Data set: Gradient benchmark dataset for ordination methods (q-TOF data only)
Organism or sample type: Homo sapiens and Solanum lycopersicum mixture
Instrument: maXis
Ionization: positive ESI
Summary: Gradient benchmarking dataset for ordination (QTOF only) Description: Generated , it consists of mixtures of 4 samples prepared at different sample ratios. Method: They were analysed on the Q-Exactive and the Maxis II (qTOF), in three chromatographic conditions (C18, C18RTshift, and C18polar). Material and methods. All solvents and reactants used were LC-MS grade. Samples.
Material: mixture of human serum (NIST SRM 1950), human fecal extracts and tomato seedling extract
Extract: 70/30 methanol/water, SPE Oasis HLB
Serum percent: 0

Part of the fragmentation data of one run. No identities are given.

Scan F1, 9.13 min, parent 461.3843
165.0914 (100), 205.1228 (16), 164.0834 (14), 444.3603 (14), 166.0954 (9), 177.0919 (9), 191.1060 (8), 137.0952 (6), 163.1117 (6), 149.0948 (5), 426.3489 (5), 445.3646 (5), 219.1398 (4), 337.2060 (4), 109.1000 (3), 203.1080 (3), 95.0843 (3), 443.3539 (3), 162.0221 (3), 123.1154 (3), 206.1269 (2), 136.0881 (2)

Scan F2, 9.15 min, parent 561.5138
245.2262 (100), 263.2370 (76), 147.1167 (53), 95.0851 (48), 161.1321 (48), 175.1478 (45), 109.1002 (45), 133.1003 (42), 189.1640 (39), 123.1163 (35), 121.0999 (33), 135.1161 (33), 163.1481 (32), 149.1328 (32), 107.0842 (24), 165.1283 (24), 193.1582 (24), 97.1005 (23), 119.0853 (23), 111.1158 (23), 543.4758 (21), 151.1482 (21)

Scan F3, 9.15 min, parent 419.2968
359.2532 (100), 417.3232 (24), 416.3074 (23), 152.0354 (18), 109.1023 (15), 107.0847 (14), 136.0403 (13), 219.2134 (13), 154.0542 (12), 277.2170 (12), 157.1019 (11), 149.1172 (11), 360.2549 (10), 206.0225 (10), 125.0188 (10), 259.0862 (9), 373.3475 (9), 333.1712 (9), 140.8942 (9), 165.0191 (9), 194.9283 (9), 273.2172 (8)

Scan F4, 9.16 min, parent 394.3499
132.1016 (100), 86.0956 (63), 93.0695 (16), 95.0828 (15), 133.1032 (14), 119.0841 (14), 109.0994 (13), 105.0708 (12), 121.1003 (11), 91.0539 (10), 161.1311 (9), 123.1171 (8), 87.0978 (7), 135.1171 (6), 149.1297 (6), 245.2269 (5), 107.0845 (5), 147.1150 (5), 177.1603 (4), 263.2433 (4), 122.1046 (4), 175.1505 (4)

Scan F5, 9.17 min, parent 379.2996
109.1016 (100), 189.0027 (64), 105.0676 (46), 119.0852 (45), 107.0825 (44), 185.0106 (44), 121.1053 (38), 225.0431 (34), 203.0188 (31), 145.0165 (30), 190.9990 (29), 204.1921 (27), 377.1974 (26), 156.9860 (26), 134.9777 (25), 195.0703 (25), 169.0149 (24), 131.9888 (24), 191.1855 (24), 81.0237 (23), 134.9960 (23), 149.0020 (23)

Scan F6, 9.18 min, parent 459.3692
165.0901 (100), 191.1094 (34), 205.1238 (31), 177.0900 (23), 203.1072 (18), 149.0972 (18), 337.2044 (18), 163.1125 (10), 121.0991 (10), 319.1985 (10), 166.0937 (9), 217.1189 (8), 175.1116 (7), 189.0910 (7), 189.1246 (7), 203.1441 (6), 441.3346 (6), 413.3371 (6), 137.0955 (5), 111.1175 (5), 159.1196 (5), 163.1500 (5)

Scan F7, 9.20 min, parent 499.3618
140.0676 (100), 205.9900 (46), 307.1537 (40), 144.9589 (34), 339.2197 (34), 109.0979 (30), 179.0892 (30), 137.1376 (28), 265.2314 (27), 261.0432 (26), 278.0987 (26), 145.9665 (26), 167.0359 (25)

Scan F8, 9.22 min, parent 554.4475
339.2216 (100), 321.2109 (24), 357.2289 (20), 223.0503 (19), 376.2802 (17), 340.2231 (17), 244.1532 (15), 149.0132 (15), 265.2514 (13), 395.2411 (11), 413.2501 (11), 135.1173 (11), 149.1339 (11), 339.2863 (9), 191.0237 (9), 209.0321 (8), 97.0994 (7), 121.1013 (7), 167.0198 (7), 376.7810 (6), 109.1006 (6), 377.2786 (5)

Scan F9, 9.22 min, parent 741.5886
388.2760 (100), 413.2186 (89), 265.2535 (80), 379.2815 (73), 339.2892 (53), 380.2837 (40), 415.2177 (40), 414.2219 (25), 388.7749 (24), 245.0321 (21), 210.1299 (20), 355.1957 (19), 273.0639 (19), 381.2885 (18), 411.2188 (16), 339.2251 (16), 247.2426 (15), 121.0986 (14), 135.1150 (13), 403.2835 (13), 259.0497 (12), 247.0286 (12)

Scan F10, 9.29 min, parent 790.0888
405.2905 (100), 404.2852 (99), 403.2831 (86), 409.2950 (55), 406.2933 (52), 303.2661 (38), 437.2133 (31), 184.0718 (26), 375.1996 (21), 410.3018 (17), 304.2757 (17), 407.2967 (16), 349.2012 (14), 374.2050 (14), 203.1815 (13), 395.2121 (13), 285.2569 (12), 269.0280 (11), 439.2165 (11), 297.0630 (11), 321.2784 (10), 251.0938 (10)

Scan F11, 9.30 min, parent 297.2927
107.0848 (100), 135.1172 (99), 121.1012 (95), 93.0702 (70), 149.1339 (59), 95.0850 (52), 97.0643 (47), 111.0796 (39), 247.2437 (38), 91.0536 (38), 109.1014 (36), 265.2515 (34), 139.1129 (32), 177.1666 (28), 163.1496 (27), 191.1782 (24), 81.0696 (20), 97.1006 (20), 123.1165 (16), 205.1986 (16), 111.1163 (16), 125.0943 (15)

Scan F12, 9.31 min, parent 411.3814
203.1789 (100), 175.1478 (84), 109.1001 (68), 189.1644 (68), 191.1790 (64), 147.1161 (61), 121.1001 (58), 161.1339 (55), 177.1642 (49), 149.1315 (48), 95.0843 (47), 133.0998 (44), 243.2097 (37), 215.1798 (36), 135.1158 (36), 107.0835 (35), 187.1472 (34), 201.1665 (33), 229.1946 (32), 159.1171 (31), 173.1333 (30), 163.1483 (29)

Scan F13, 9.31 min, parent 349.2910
179.1432 (100), 123.0798 (14), 180.1469 (13), 109.0641 (6), 293.2132 (5), 107.0841 (4), 193.1608 (3), 109.0986 (2), 275.2039 (2)

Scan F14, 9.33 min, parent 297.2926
107.0848 (100), 121.1003 (79), 135.1165 (79), 95.0849 (60), 93.0696 (60), 149.1326 (46), 109.1014 (38), 97.0640 (34), 111.0787 (26), 97.1004 (25), 247.2435 (20), 91.0537 (19), 177.1635 (19), 111.1163 (17), 191.1792 (16), 163.1479 (15), 265.2535 (15), 81.0684 (14), 139.1108 (14), 125.0946 (13), 123.1163 (10), 136.1196 (9)

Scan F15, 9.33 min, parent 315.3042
121.1002 (100), 135.1167 (89), 107.0857 (79), 247.2418 (62), 149.1322 (56), 95.0852 (54), 93.0686 (51), 109.1011 (39), 97.0637 (38), 111.0805 (35), 265.2524 (28), 191.1768 (27), 177.1637 (23), 97.1002 (20), 125.0953 (18), 205.1921 (16), 81.0691 (16), 195.1768 (15), 248.2481 (15), 163.1460 (14), 122.1043 (14), 123.1146 (13)

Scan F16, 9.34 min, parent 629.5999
297.2787 (100), 265.2527 (83), 247.2424 (81), 298.2826 (22), 266.2570 (16), 248.2463 (15), 149.1322 (15), 135.1166 (14), 163.1481 (11), 177.1632 (9), 121.1011 (8), 191.1791 (8), 153.1275 (6), 167.1431 (5), 181.1574 (5), 111.1157 (5), 139.1116 (5), 195.1736 (5), 109.1003 (5), 199.1701 (4), 123.1155 (4), 95.0853 (4)

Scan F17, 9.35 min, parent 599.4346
321.2793 (100), 437.2188 (54), 303.2677 (45), 375.1986 (28), 439.2179 (25), 438.2254 (24), 187.0267 (22), 322.2829 (20), 395.2094 (18), 183.0308 (17), 283.0486 (16), 339.1108 (16), 374.2004 (14), 195.0684 (14), 349.2020 (14), 109.1005 (14), 335.1875 (14), 201.0407 (13), 121.1003 (13), 237.0792 (13), 377.1991 (13), 269.0322 (13)

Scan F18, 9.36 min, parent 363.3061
121.1008 (100), 145.1022 (90), 285.2577 (82), 131.0847 (78), 135.1166 (72), 159.1163 (63), 105.0686 (50), 133.1008 (41), 107.0832 (40), 117.0690 (39), 247.2431 (38), 95.0853 (37), 173.1310 (35), 119.0860 (35), 91.0535 (33), 109.1015 (31), 147.1153 (30), 303.2704 (29), 93.0710 (26), 187.1501 (26), 115.0554 (19), 286.2640 (18)

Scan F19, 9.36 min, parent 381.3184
121.1008 (100), 285.2583 (90), 95.0847 (64), 145.1011 (62), 93.0696 (54), 321.2792 (50), 131.0846 (49), 303.2689 (48), 159.1156 (47), 109.1001 (43), 133.1013 (43), 135.1169 (40), 119.0854 (39), 105.0692 (38), 107.0847 (35), 247.2414 (34), 91.0537 (33), 113.0585 (32), 147.1189 (30), 173.1336 (25), 187.1486 (25), 149.1320 (20)

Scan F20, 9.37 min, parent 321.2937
95.0850 (100), 91.0533 (61), 107.0857 (55), 105.0688 (51), 121.1012 (44), 109.1010 (41), 131.0853 (39), 93.0689 (33), 133.1020 (33), 135.1174 (27), 119.0860 (23), 145.1008 (21), 113.0618 (19), 95.0487 (17), 123.0789 (16), 117.0701 (15), 159.1142 (14), 147.1164 (13), 109.0626 (13), 121.0655 (13), 173.1320 (13), 137.0963 (12)

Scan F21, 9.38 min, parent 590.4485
377.2368 (100), 210.1284 (74), 359.2272 (66), 219.1338 (50), 321.2769 (45), 401.2342 (42), 400.2746 (31), 419.2491 (23), 335.2269 (20), 219.0190 (19), 378.2433 (19), 360.2322 (17), 400.7748 (15), 322.2807 (15), 402.2367 (15), 189.1210 (13), 363.2198 (11), 198.1294 (8), 377.1904 (6), 303.2675 (6), 420.2456 (6), 191.0236 (6)

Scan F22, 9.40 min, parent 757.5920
403.2821 (100), 377.2661 (28), 404.2862 (25), 378.2703 (5), 405.2883 (3)

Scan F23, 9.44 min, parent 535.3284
311.2227 (100), 247.1659 (51), 95.0883 (34), 173.1311 (32), 533.4009 (28), 104.1071 (27), 136.1202 (26), 218.1282 (24), 217.1385 (24), 148.0778 (23), 282.2915 (23), 295.0427 (23), 415.1782 (23), 533.3691 (23), 188.0071 (23), 107.0804 (22), 257.0779 (22)

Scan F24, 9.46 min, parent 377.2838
113.0593 (100), 295.2624 (38), 121.0650 (34), 95.0491 (23), 229.0405 (22), 125.0220 (15), 207.0545 (14), 189.0075 (13), 195.0679 (13), 158.0141 (13), 130.9969 (13), 205.0173 (12), 186.0205 (12), 114.0627 (12), 174.9925 (11), 211.0262 (11), 201.0025 (11), 296.2766 (11), 138.0907 (10), 239.0607 (10)

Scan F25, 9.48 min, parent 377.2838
113.0590 (100), 295.2646 (44), 125.0201 (25), 98.9770 (17), 95.0473 (15), 317.2532 (7), 107.0848 (6), 116.9840 (6), 370.2386 (5), 173.0114 (5), 355.2207 (5), 352.2161 (4), 93.0724 (4), 227.0223 (4), 333.2044 (4), 105.0717 (4), 209.0805 (4), 166.9953 (4), 131.0002 (4), 205.0354 (4), 115.0548 (4), 191.0216 (3)

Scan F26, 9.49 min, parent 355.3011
113.0588 (100), 95.0489 (47), 277.2529 (41), 295.2628 (18), 278.2568 (9), 114.0609 (5), 105.0684 (3), 96.0523 (3), 296.2660 (3), 119.0844 (3), 95.0860 (2), 109.1029 (2)

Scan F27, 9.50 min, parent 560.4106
277.2534 (100), 278.2578 (27), 295.2643 (24), 197.0484 (19), 113.0582 (19), 173.0121 (15), 183.0327 (14), 95.0481 (13), 209.0854 (12), 309.1724 (11), 187.0270 (11), 411.2045 (9), 199.0416 (8), 201.0400 (8), 211.0778 (6), 195.0674 (6), 401.1995 (6), 399.2066 (6), 181.0542 (5), 185.0260 (5), 311.1687 (5), 387.2050 (5)

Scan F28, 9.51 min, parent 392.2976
136.0387 (100), 108.0442 (21), 374.2697 (17), 154.0498 (14), 110.0604 (10), 137.0435 (7), 348.2888 (6), 109.1002 (5), 239.2399 (4), 164.0351 (4), 138.0544 (4), 375.2709 (4), 206.0812 (3), 234.1160 (3), 220.0937 (3)

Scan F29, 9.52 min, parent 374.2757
113.0595 (100), 369.2310 (86), 95.0493 (41), 295.2601 (39), 351.2216 (33), 191.0241 (28), 277.2554 (27), 333.2073 (26), 98.9748 (25), 133.1046 (19), 177.0065 (19), 147.1153 (18), 134.9959 (17), 125.0201 (15), 108.0467 (14), 370.2307 (12), 352.2357 (12), 91.0426 (12), 109.0982 (12), 159.1248 (12), 189.1253 (12), 121.1014 (11)

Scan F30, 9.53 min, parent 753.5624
377.2665 (100), 399.2511 (56), 378.2703 (22), 400.2550 (16), 125.0207 (4), 403.2846 (3), 379.2730 (2), 401.2595 (2)

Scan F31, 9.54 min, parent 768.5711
392.2797 (100), 377.2654 (25), 393.2819 (24), 395.2788 (11), 374.2709 (6), 399.2502 (5), 136.0402 (5), 415.2787 (5), 378.2686 (5), 394.2891 (3)

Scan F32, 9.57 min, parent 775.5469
399.2515 (100), 403.2832 (84), 395.2784 (30), 400.2581 (20), 396.2860 (8), 404.2848 (8), 401.2659 (6), 392.2721 (5), 393.2758 (4), 125.0215 (3), 291.2031 (3)

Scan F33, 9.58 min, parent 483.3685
465.3335 (100), 481.3582 (31), 466.3414 (23), 175.1520 (20), 335.2612 (15), 171.0770 (11), 283.2603 (11), 142.0856 (11), 163.1447 (10), 336.2456 (10), 371.2408 (9), 481.3115 (9), 321.2751 (8), 107.0851 (8), 291.1589 (8), 154.0829 (8), 337.2502 (8), 143.1040 (8), 351.2201 (8), 467.3401 (7), 201.1723 (7), 338.2187 (7)

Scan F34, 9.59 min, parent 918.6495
490.2960 (100), 491.2981 (34), 337.2520 (24), 526.3175 (9), 492.3063 (9), 508.3061 (9), 846.5710 (6), 319.2451 (5), 338.2569 (5), 357.2807 (4), 882.5917 (4), 227.1425 (4), 847.5783 (4), 509.3106 (4), 236.0940 (3), 864.5696 (3), 209.1344 (3), 469.3311 (3), 865.5807 (3), 339.2626 (3), 527.3270 (2), 901.5873 (2)

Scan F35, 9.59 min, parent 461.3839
149.0967 (100), 165.0917 (20), 150.0998 (14), 205.1234 (5), 177.0933 (4), 191.1054 (3), 163.1118 (3), 139.0740 (2), 166.0938 (2)

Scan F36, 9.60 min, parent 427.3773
165.0910 (100), 201.1653 (69), 175.1479 (41), 189.1638 (38), 191.1073 (34), 215.1802 (34), 163.1478 (29), 147.1156 (28), 121.1004 (25), 133.1008 (23), 205.1207 (21), 187.1479 (21), 161.1331 (20), 149.0971 (19), 159.1172 (19), 177.1631 (19), 135.1175 (17), 409.3481 (17), 177.0928 (16), 119.0840 (16), 203.1788 (15), 95.0840 (15)

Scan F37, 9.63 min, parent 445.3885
165.0911 (100), 205.1227 (29), 177.0903 (18), 191.1071 (18), 149.0966 (16), 203.1077 (15), 166.0950 (11), 163.1111 (8), 231.1401 (7), 137.0955 (7), 427.3568 (6), 217.1225 (6), 219.1386 (6), 189.1273 (6), 189.0928 (6), 187.1118 (5), 203.1403 (5), 139.0750 (5), 206.1278 (5), 175.1111 (4), 233.1517 (4), 179.1056 (4)

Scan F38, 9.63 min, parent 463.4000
165.0909 (100), 205.1222 (24), 191.1069 (18), 203.1064 (13), 177.0910 (13), 427.3575 (12), 149.0957 (12), 166.0940 (10), 163.1120 (10), 231.1390 (9), 219.1374 (8), 189.0920 (5), 175.1125 (5), 217.1225 (5), 428.3604 (4), 201.1259 (4), 203.1425 (4), 233.1530 (4), 189.1264 (4), 137.0954 (4), 187.1120 (4), 206.1258 (3)

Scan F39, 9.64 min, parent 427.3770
165.0910 (100), 205.1224 (18), 177.0914 (16), 191.1066 (15), 149.0956 (14), 203.1071 (10), 166.0948 (10), 163.1119 (9), 175.1121 (6), 219.1385 (6), 137.0955 (6), 189.0916 (5), 187.1114 (4), 231.1379 (3), 189.1277 (3), 135.0795 (3), 201.1269 (3), 109.0995 (3), 217.1219 (3), 173.0972 (3), 121.1008 (3), 139.0751 (3)

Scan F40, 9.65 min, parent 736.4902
308.0921 (100), 179.0477 (76), 165.0915 (58), 233.0613 (30), 162.0217 (22), 309.0945 (15), 166.0945 (8), 428.3627 (7), 310.0911 (6), 245.0573 (5), 291.0665 (5), 180.0501 (4), 205.1231 (3), 130.0494 (3), 429.3727 (3), 234.0622 (3), 290.0842 (3), 181.0427 (3), 189.0322 (3), 605.3906 (3), 144.0140 (2)

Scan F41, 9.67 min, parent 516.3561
178.0495 (100), 238.0713 (42), 160.0388 (40), 134.0597 (24), 196.0605 (15), 179.0539 (12), 239.0729 (8), 132.0442 (7), 161.0424 (4), 135.0628 (3), 144.0576 (2), 104.0520 (2)

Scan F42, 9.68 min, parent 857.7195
485.3589 (100), 486.3645 (32), 395.3127 (29), 466.2961 (21), 357.2826 (14), 396.3129 (11), 467.3023 (10), 393.1944 (6), 487.3583 (5), 339.2598 (5), 204.0828 (5), 481.3585 (5), 120.0843 (4), 486.2643 (4), 397.1908 (4), 208.1158 (4), 261.1886 (4)

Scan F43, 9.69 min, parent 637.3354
581.2432 (100), 525.1812 (46), 393.0867 (42), 337.0245 (42), 582.2471 (35), 526.1827 (11), 469.1188 (10), 147.1173 (9), 239.0456 (8), 583.2482 (8), 394.0919 (7), 338.0266 (5), 470.1186 (3), 527.1870 (3), 295.1068 (2), 189.1638 (2)

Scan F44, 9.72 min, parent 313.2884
123.1150 (100), 141.1260 (88), 109.1009 (84), 107.0852 (71), 95.0838 (63), 119.0852 (41), 133.1001 (37), 245.2262 (36), 147.1175 (32), 169.1591 (30), 253.2534 (28), 161.1302 (26), 175.1510 (24), 81.0682 (23), 183.1729 (19), 137.0960 (16), 121.0971 (15), 263.2350 (15), 97.0991 (15), 91.0503 (14), 176.1542 (14), 96.0901 (13)

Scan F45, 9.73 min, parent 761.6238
403.2820 (100), 381.2987 (52), 404.2869 (23), 382.3025 (10), 184.0738 (10), 335.2578 (8), 446.2925 (7), 445.2909 (6), 405.2878 (5), 336.2668 (3), 383.3026 (3), 403.2122 (3)

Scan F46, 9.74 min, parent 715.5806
335.2563 (100), 403.2820 (35), 336.2585 (26), 404.2833 (7), 166.0873 (6), 339.2873 (4), 401.2612 (3)

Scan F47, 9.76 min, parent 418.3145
136.0390 (100), 152.0344 (35), 218.0810 (17), 154.0472 (13), 108.0444 (13), 264.1278 (12), 232.0939 (12), 110.0570 (10), 292.1563 (10), 121.0978 (9), 180.0302 (9), 260.1251 (9), 236.0977 (9), 246.1133 (9), 250.1083 (9), 400.2817 (8), 204.0643 (8), 220.0986 (6), 273.2239 (6), 164.0368 (5), 166.9867 (5), 255.2053 (5)

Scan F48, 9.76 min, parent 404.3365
120.0802 (100), 166.0850 (27), 121.0830 (6), 149.0603 (6), 103.0516 (5), 131.0479 (4), 121.0639 (4), 107.0485 (4), 291.9418 (3)

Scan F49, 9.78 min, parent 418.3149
136.0392 (100), 152.0342 (42), 154.0503 (22), 232.0986 (15), 108.0436 (14), 218.0810 (14), 204.0663 (13), 180.0285 (12), 400.2849 (11), 264.1243 (11), 246.1141 (10), 137.0421 (10), 250.1073 (9), 260.1282 (7), 236.0906 (7), 95.0839 (7), 110.0598 (7), 222.0777 (6), 109.1005 (6), 135.1171 (5), 234.1127 (5), 292.1564 (5)

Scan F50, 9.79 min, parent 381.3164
113.0589 (100), 95.0478 (38), 321.2784 (21), 303.2677 (15), 119.0845 (10), 131.0836 (10), 95.0846 (10), 91.0544 (9), 187.1474 (8), 135.1223 (7), 133.1019 (6), 105.0667 (6), 145.0441 (5), 107.0454 (5), 115.9589 (5), 221.1895 (5), 235.0940 (4), 96.0514 (4), 185.0068 (4)

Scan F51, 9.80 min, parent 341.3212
95.0843 (100), 109.0997 (71), 97.1006 (19), 123.1165 (18), 81.0682 (16), 93.0710 (15), 96.0893 (14), 281.2848 (7), 82.0664 (6), 96.0672 (6), 110.1038 (6), 99.0852 (4), 85.0646 (4), 170.1503 (4), 105.0197 (4), 94.0761 (4), 143.0013 (4), 141.1274 (4)

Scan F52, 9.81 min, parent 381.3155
113.0590 (100), 95.0466 (38), 303.2731 (10), 95.0849 (9), 221.1921 (7), 119.0849 (7), 239.2057 (6), 133.1027 (6), 173.1391 (5), 109.1032 (5), 98.9737 (5), 121.1000 (5), 145.1008 (5), 321.2826 (4), 163.1128 (4), 93.0664 (4), 304.2754 (4), 207.1772 (4), 181.1277 (4), 107.0839 (4), 131.0879 (3), 135.1157 (3)

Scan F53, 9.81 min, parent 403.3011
113.0585 (100), 120.0803 (53), 149.0611 (33), 121.0878 (29), 135.9659 (28), 321.2846 (25), 239.1980 (24), 125.0241 (23), 149.9828 (22), 353.9569 (20), 401.3658 (19), 105.0711 (18), 97.0553 (17), 115.9627 (17), 235.0439 (17), 401.2802 (17)

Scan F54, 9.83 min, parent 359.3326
95.0846 (100), 109.1008 (68), 123.1163 (14), 81.0695 (14), 96.0894 (9), 93.0689 (8), 281.2822 (7), 97.1003 (7), 111.1156 (6), 79.0529 (4), 137.1333 (4), 110.1044 (3), 124.1199 (3), 91.0524 (3), 94.0709 (2), 263.2721 (2), 103.0392 (2), 268.2930 (2), 77.0329 (2)

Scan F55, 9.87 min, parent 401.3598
137.0591 (100), 177.0908 (34), 191.1064 (12), 163.0755 (12), 138.0627 (8), 151.0747 (4), 178.0934 (4), 109.0636 (4), 149.0967 (3)

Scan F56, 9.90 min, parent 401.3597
137.0589 (100), 177.0908 (32), 163.0749 (12), 191.1065 (12), 138.0627 (8), 109.0639 (5), 151.0748 (4), 178.0937 (4), 149.0954 (3), 121.0637 (2)

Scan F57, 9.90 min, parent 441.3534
158.0338 (100), 305.2822 (53), 160.0493 (13), 199.0726 (11), 306.2846 (10), 159.0377 (10), 165.0903 (8), 176.0459 (6), 422.3151 (4), 137.0605 (4), 303.2667 (4), 205.1217 (4), 200.0761 (3), 147.1202 (3), 423.3312 (3), 177.0476 (3), 149.1303 (3), 109.1008 (2), 161.0524 (2), 123.0792 (2), 159.1133 (2), 187.1482 (2)

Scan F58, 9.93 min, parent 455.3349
173.0208 (100), 174.0234 (10), 165.0899 (9), 175.0384 (5), 133.0969 (4), 85.0230 (3), 144.0981 (3), 397.3446 (3), 205.1200 (3), 203.1087 (3), 163.1579 (3), 191.0324 (2), 209.0854 (2), 119.0847 (2), 135.0841 (2), 166.0912 (2), 189.0913 (2)

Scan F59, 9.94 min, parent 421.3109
136.0391 (100), 137.0590 (43), 152.0322 (38), 108.0431 (33), 154.0475 (31), 331.2128 (29), 177.0918 (26), 137.0416 (22), 107.0848 (19), 313.2049 (18), 178.0949 (17), 138.0614 (16), 260.1324 (13), 419.2947 (12), 110.0578 (12), 204.0676 (12), 246.1103 (12), 135.1190 (11), 418.2962 (10), 109.1019 (10), 401.2812 (10), 375.1813 (9)

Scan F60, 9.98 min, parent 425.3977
151.0749 (100), 191.1077 (59), 165.0916 (57), 163.1479 (37), 135.1186 (33), 109.1009 (33), 189.1638 (33), 175.1491 (32), 95.0867 (29), 203.1804 (27), 161.1295 (26), 133.1012 (24), 191.1779 (24), 201.1621 (23), 173.1317 (19), 177.0900 (19), 119.0831 (18), 149.1353 (17), 121.1002 (17), 187.1467 (15), 147.1131 (14), 215.1745 (14)

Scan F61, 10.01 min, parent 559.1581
225.0452 (100), 287.0083 (84), 357.0662 (81), 301.0612 (79), 227.0396 (59), 285.0107 (58), 223.0668 (54), 302.0650 (54), 299.0610 (53), 286.0136 (44), 226.0439 (42), 358.0735 (42), 288.0069 (31), 300.0620 (31), 224.0616 (29), 341.0414 (25), 355.0622 (21), 356.0705 (20), 303.0676 (18), 557.3937 (17), 297.0896 (16), 207.0324 (15)

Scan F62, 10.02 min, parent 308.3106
252.2327 (100), 98.0580 (63), 107.0838 (36), 135.1187 (34), 196.1727 (34), 154.1226 (34), 182.1601 (32), 234.2243 (32), 109.0576 (24), 235.1809 (23), 112.0749 (22), 152.1020 (22), 100.0756 (20), 226.1094 (20), 306.2845 (20), 219.8675 (20), 135.0695 (20)

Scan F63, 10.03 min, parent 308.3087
252.2332 (100), 95.0840 (59), 106.0631 (25), 109.0984 (25), 95.0339 (21), 112.1102 (21), 99.0633 (19), 126.0899 (18), 252.2001 (18), 154.1134 (17), 111.0802 (17), 156.1391 (16), 185.2073 (15), 98.0558 (14), 234.2212 (12), 236.8773 (11), 93.0703 (11), 135.1114 (11), 128.0926 (11)
